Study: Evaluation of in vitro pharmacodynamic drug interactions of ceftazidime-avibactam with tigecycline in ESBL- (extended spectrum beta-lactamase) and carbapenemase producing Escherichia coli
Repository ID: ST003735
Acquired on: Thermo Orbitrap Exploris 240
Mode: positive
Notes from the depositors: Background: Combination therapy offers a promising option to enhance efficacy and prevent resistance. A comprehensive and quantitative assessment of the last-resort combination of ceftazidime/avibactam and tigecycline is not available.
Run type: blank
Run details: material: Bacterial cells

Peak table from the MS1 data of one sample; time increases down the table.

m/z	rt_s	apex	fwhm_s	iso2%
239.114	1089	4.0e4	23	-
74.060	1090	7.4e5	5	-
762.569	1090	4.6e4	21	-
279.093	1090	3.8e4	74	-
133.099	1091	3.3e4	7	-
224.128	1092	3.7e4	20	-
106.068	1092	3.5e4	5	-
132.065	1093	1.3e6	16	-
132.104	1094	1.9e5	6	-
835.622	1095	4.9e4	8	-
806.853	1095	4.8e4	6	-
100.076	1096	6.0e5	6	-
168.077	1097	3.3e4	23	-
314.207	1097	3.3e4	9	-
167.089	1098	3.9e5	61	-
228.419	1098	5.8e4	15	-
124.039	1098	3.3e4	21	-
106.050	1098	6.2e5	13	-
166.097	1098	3.3e4	23	-
133.099	1099	3.4e4	8	-
132.065	1101	1.4e6	6	-
850.133	1102	3.8e4	14	-
133.099	1103	4.4e4	13	-
182.117	1103	3.3e4	20	-
60.044	1106	3.2e5	24	-
74.060	1107	7.0e5	18	-
527.849	1107	5.3e5	9	7
490.817	1107	3.3e5	9	-
486.822	1107	2.1e5	9	40
116.068	1107	1.5e5	13	-
525.854	1107	1.2e5	6	-
61.011	1107	3.8e4	22	-
502.838	1107	3.7e4	7	-
541.865	1107	3.4e4	6	-
106.050	1108	6.2e5	9	-
504.833	1108	2.3e5	9	14
148.077	1108	7.3e4	5	-
523.854	1108	7.3e4	9	-
508.827	1108	6.6e4	6	-
484.827	1108	4.5e4	8	-
292.173	1108	3.6e4	32	-
76.039	1109	4.6e5	11	-
121.065	1109	8.3e4	6	-
236.139	1109	3.6e4	35	-
135.027	1110	3.5e4	16	-
122.078	1111	1.1e5	36	-
380.337	1111	3.5e4	26	-
171.185	1111	3.2e4	28	-
132.065	1112	1.5e6	6	-
110.060	1112	3.2e4	11	-
130.050	1113	4.9e5	108	-
195.088	1113	3.9e4	67	-
304.176	1113	3.7e4	22	-
106.050	1115	6.4e5	7	-
147.076	1115	3.5e4	18	-
76.039	1116	4.6e5	7	-
151.086	1117	3.8e4	49	-
502.838	1117	3.3e4	9	-
134.071	1118	4.1e4	15	-
263.142	1119	3.5e4	38	-
132.065	1120	1.6e6	6	-
208.108	1120	3.9e4	24	-
74.060	1121	6.9e5	14	-
583.596	1121	4.6e4	64	-
243.080	1121	3.3e4	11	-
112.112	1122	3.8e4	41	-
116.089	1122	3.6e4	54	-
104.107	1124	3.4e4	12	-
132.065	1125	1.7e6	6	-
60.044	1125	4.4e5	4	-
121.065	1125	6.8e4	35	-
817.609	1125	3.4e4	15	-
72.081	1126	1.8e6	20	-
76.039	1126	4.5e5	6	-
104.070	1127	1.0e6	25	-
142.086	1128	2.3e5	55	-
122.099	1128	4.5e4	60	-
156.113	1128	3.9e4	23	-
103.058	1128	3.6e4	45	-
222.124	1128	3.5e4	38	-
145.105	1128	3.3e4	31	-
319.201	1129	3.6e4	9	-
132.105	1130	5.2e4	7	-
152.082	1131	3.2e4	15	-
194.092	1133	3.8e4	30	-
148.077	1134	7.2e4	7	-
208.108	1134	3.4e4	30	-
371.315	1135	3.3e4	9	-
106.050	1136	7.0e5	16	-
171.185	1136	3.9e4	16	-
342.148	1136	3.3e4	11	-
132.065	1139	1.8e6	8	-
181.097	1139	1.4e5	118	-
143.089	1139	3.9e4	8	-
112.112	1139	3.6e4	17	-
233.095	1140	3.3e4	38	-
611.627	1141	4.2e4	20	-
122.071	1141	3.4e4	34	-
292.137	1141	3.3e4	12	-
104.070	1142	8.7e5	9	-
